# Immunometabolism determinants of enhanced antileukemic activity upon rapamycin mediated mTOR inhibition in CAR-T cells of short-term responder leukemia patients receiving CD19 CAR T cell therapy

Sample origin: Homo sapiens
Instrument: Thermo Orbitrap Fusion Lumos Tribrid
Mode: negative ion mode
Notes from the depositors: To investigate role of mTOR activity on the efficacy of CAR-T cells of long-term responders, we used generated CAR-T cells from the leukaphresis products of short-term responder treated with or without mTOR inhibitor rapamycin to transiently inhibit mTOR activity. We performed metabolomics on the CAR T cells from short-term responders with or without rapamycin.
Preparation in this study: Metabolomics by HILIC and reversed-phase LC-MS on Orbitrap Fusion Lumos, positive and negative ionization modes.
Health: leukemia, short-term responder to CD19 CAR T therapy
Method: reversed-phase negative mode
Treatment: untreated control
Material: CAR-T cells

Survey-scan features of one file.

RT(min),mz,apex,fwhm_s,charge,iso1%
1.17,163.8400,1.6e5,14,-,-
1.17,373.0244,1.5e5,2,-,-
1.17,347.9427,1.1e5,3,-,-
1.17,456.7995,1.1e5,8,-,-
1.17,280.8555,1.0e5,2,-,-
1.17,346.0161,9.4e4,3,-,-
1.17,303.9217,8.4e4,5,-,-
1.18,128.0354,7.0e5,4,-,-
1.18,138.9148,5.8e5,8,-,-
1.18,169.8343,5.3e5,6,-,-
1.18,455.0278,4.6e5,3,-,-
1.18,206.0016,4.6e5,3,-,-
1.18,167.8369,4.4e5,6,-,-
1.18,168.0433,3.6e5,3,-,-
1.18,574.9864,3.2e5,3,-,-
1.18,572.7642,2.4e5,7,-,-
1.18,172.8996,2.2e5,8,-,-
1.18,255.8160,2.0e5,6,-,-
1.18,181.0720,1.9e5,3,-,-
1.18,596.7437,1.4e5,7,-,-
1.18,468.7792,1.4e5,8,-,-
1.18,469.9900,1.3e5,4,-,-
1.18,219.8391,1.1e5,5,-,-
1.18,463.9780,9.3e4,4,-,-
1.18,187.0381,7.1e4,3,-,-
1.19,287.9869,3.6e5,4,-,-
1.19,385.9640,3.5e5,4,-,-
1.19,410.8206,3.0e5,8,-,-
1.19,407.9461,2.8e5,4,-,-
1.19,536.7873,2.4e5,8,-,-
1.19,406.0196,2.3e5,4,-,-
1.19,244.0229,2.3e5,4,-,-
1.19,142.9753,1.9e5,8,-,-
1.19,310.8642,1.6e5,7,-,-
1.19,505.9229,1.6e5,4,-,-
1.19,363.9821,1.5e5,4,-,-
1.19,171.0068,1.4e5,13,-,-
1.19,412.0317,1.3e5,4,-,-
1.19,465.9046,1.2e5,3,-,-
1.19,376.1019,1.2e5,4,-,-
1.19,292.8587,1.1e5,8,-,-
1.19,338.8920,1.1e5,6,-,-
1.19,718.7470,1.1e5,7,-,-
1.19,525.9785,9.9e4,3,-,-
1.19,443.9228,9.7e4,3,-,-
1.19,358.8699,9.4e4,7,-,-
1.21,319.8119,7.0e5,7,-,-
1.21,354.0729,6.8e5,5,1,8
1.21,412.8830,6.5e5,7,-,-
1.21,252.9055,5.9e5,8,-,-
1.21,554.8235,5.6e5,5,-,-
1.21,321.8089,5.0e5,6,-,-
1.21,514.8054,4.9e5,7,-,-
1.21,292.9239,4.1e5,7,-,-
1.21,232.9027,3.7e5,8,-,-
1.21,352.8618,3.6e5,7,-,-
1.21,478.8287,3.1e5,8,-,-
1.21,277.0331,2.8e5,5,-,-
1.21,165.0406,2.7e5,4,-,-
1.21,171.8317,2.7e5,7,-,-
1.21,158.9256,2.5e5,7,-,-
1.21,290.8615,2.4e5,8,-,-
1.21,381.8123,2.3e5,7,-,-
1.21,225.8288,2.1e5,6,-,-
1.21,260.9802,2.1e5,4,-,-
1.21,258.9825,2.0e5,4,-,-
1.21,472.8207,1.9e5,7,-,-
1.21,233.8353,1.9e5,4,-,-
1.21,634.7650,1.8e5,7,-,-
1.21,154.9359,1.8e5,6,-,-
1.21,179.0563,1.4e5,4,-,-
1.21,235.8323,1.4e5,5,-,-
1.21,531.9904,1.2e5,4,-,-
1.21,412.8179,1.2e5,7,-,-
1.21,396.9922,1.1e5,4,-,-
1.21,470.7762,1.0e5,7,-,-
1.21,572.0089,9.7e4,3,-,-
1.21,816.7237,9.2e4,6,-,-
1.21,316.9100,9.0e4,5,-,-
1.21,334.9923,8.4e4,3,-,-
1.21,452.0501,8.4e4,4,-,-
1.21,593.9912,8.2e4,3,-,-
1.21,323.8059,8.2e4,7,-,-
1.21,630.8192,7.7e4,4,-,-
1.21,124.9647,6.9e4,7,-,-
1.21,396.8436,7.0e5,8,-,-
1.21,318.8773,6.9e5,7,-,-
1.21,576.8057,6.4e5,6,-,-
1.21,532.8417,3.6e5,6,-,-
1.21,138.8902,3.4e5,8,-,-
1.21,696.7648,2.5e5,6,-,-
1.21,674.7829,2.2e5,6,-,-
1.21,254.9025,2.1e5,9,-,-
1.21,296.8952,1.9e5,6,-,-
1.21,652.8010,1.8e5,5,-,-
1.21,196.9511,1.6e5,7,-,-
1.21,218.9328,1.6e5,7,-,-
1.21,516.8028,1.6e5,7,-,-
1.21,307.1152,1.6e5,4,-,-
1.21,219.8667,1.4e5,3,-,-
1.21,330.8799,1.3e5,6,-,-
1.21,450.8390,1.1e5,6,-,-
1.21,592.7799,1.1e5,6,-,-
1.21,474.0318,1.1e5,4,-,-
1.21,530.7792,1.0e5,6,-,-
1.21,794.7413,8.5e4,4,-,-
1.21,178.9405,8.5e4,8,-,-
1.21,754.7236,7.4e4,5,-,-
1.22,598.7881,1.5e5,7,-,-
1.22,418.8260,1.2e5,8,-,-
1.22,656.7469,1.0e5,7,-,-
1.22,383.8092,7.2e4,6,-,-
1.23,195.8004,1.9e5,6,-,-
1.23,159.9655,1.8e5,5,-,-
1.23,157.0369,1.6e5,4,-,-
1.23,195.7964,7.8e4,4,-,-
1.24,154.8692,5.9e5,13,-,-
1.24,156.8661,3.8e5,13,-,-
1.24,124.9916,3.3e5,8,-,-
1.24,151.8745,2.6e5,13,-,-
1.24,134.8893,2.0e5,7,-,-
1.25,345.0802,5.7e5,5,1,10
1.25,308.0993,3.8e5,5,1,15
1.25,367.0621,2.6e5,5,-,-
1.25,134.8901,1.9e5,3,-,-
1.25,259.0229,1.6e5,14,-,-
1.25,243.7557,1.1e5,11,-,-
1.26,175.8401,2.8e5,12,-,-
1.26,210.8089,1.7e5,8,-,-
1.26,245.0437,1.6e5,14,-,-
1.26,403.7944,1.4e5,19,-,-
1.26,177.8373,9.5e4,11,-,-
1.26,366.0579,8.0e4,5,-,-
1.26,428.0584,7.9e4,5,-,-
1.28,447.0638,6.4e5,6,1,15
1.28,173.8431,3.0e5,12,-,-
1.28,545.0408,1.5e5,5,-,-
1.28,239.7611,9.3e4,10,-,-
1.28,212.8060,9.1e4,9,-,-
1.29,199.7964,2.1e5,14,-,-
1.29,213.8030,2.0e5,9,-,-
1.29,469.0457,1.7e5,5,-,-
1.29,202.8026,1.6e5,14,-,-
1.29,208.8118,1.3e5,9,-,-
1.29,197.8252,1.2e5,11,-,-
1.29,567.0225,9.7e4,6,-,-
1.29,299.7312,9.4e4,12,-,-
1.30,314.7114,1.6e5,11,-,-
1.30,134.9018,1.5e5,11,-,-
1.30,178.8343,1.2e5,11,-,-
1.30,523.0588,1.0e5,6,-,-
1.30,390.7345,9.9e4,14,-,-
1.30,241.7585,1.7e5,13,-,-
1.31,203.7993,6.1e5,13,-,-
1.31,316.7082,2.9e5,11,1,13
1.31,196.8434,2.1e5,6,-,-
1.31,297.7341,1.9e5,13,-,-
1.31,295.7372,1.4e5,13,-,-
1.31,284.8435,7.3e4,15,-,-
1.32,208.9473,8.6e4,11,-,-
1.33,380.0044,1.9e5,5,-,-
1.33,442.0049,1.3e5,5,-,-
1.33,420.0231,1.1e5,6,-,-
1.35,377.0868,3.2e5,5,1,13
1.35,318.7052,1.8e5,11,-,-
1.35,170.8479,1.7e5,17,-,-
1.35,439.0875,9.9e4,5,-,-
1.36,197.8191,4.4e5,15,-,-
1.36,195.8224,3.5e5,15,-,-
1.36,199.8159,2.1e5,16,-,-
1.36,197.7912,1.0e5,12,-,-
1.36,262.7651,7.9e4,10,-,-
1.37,150.8872,4.7e5,5,-,-
1.37,195.8036,3.5e5,10,-,-
1.37,166.8362,1.9e5,10,-,-
1.37,159.8791,1.1e5,13,-,-
1.37,197.8284,1.0e5,13,-,-
1.37,195.7951,8.1e4,6,-,-
1.37,195.8317,7.7e4,13,-,-
1.37,175.8499,7.3e4,13,-,-
1.37,181.8392,3.8e5,15,-,-
1.37,180.8763,1.1e5,15,-,-
1.37,168.8328,9.3e4,11,-,-
1.37,161.8762,7.7e4,14,-,-
1.38,164.8398,3.5e5,13,-,-
1.38,339.7498,2.6e5,11,-,-
1.38,341.7941,2.0e5,20,-,-
1.38,168.8505,1.5e5,9,-,-
1.38,222.8427,1.4e5,20,-,-
1.38,341.7468,1.3e5,11,-,-
1.38,154.8989,8.5e4,23,-,-
1.38,359.7347,8.3e4,11,-,-
1.38,324.7639,8.0e4,14,-,-
1.38,384.7197,7.3e4,10,-,-
1.38,224.8397,7.1e4,14,-,-
1.38,317.7677,6.9e4,13,-,-
1.38,481.6909,6.9e4,12,-,-
1.39,337.7529,2.0e5,12,-,-
1.39,197.7943,1.5e5,12,-,-
1.39,188.8665,1.3e5,18,-,-
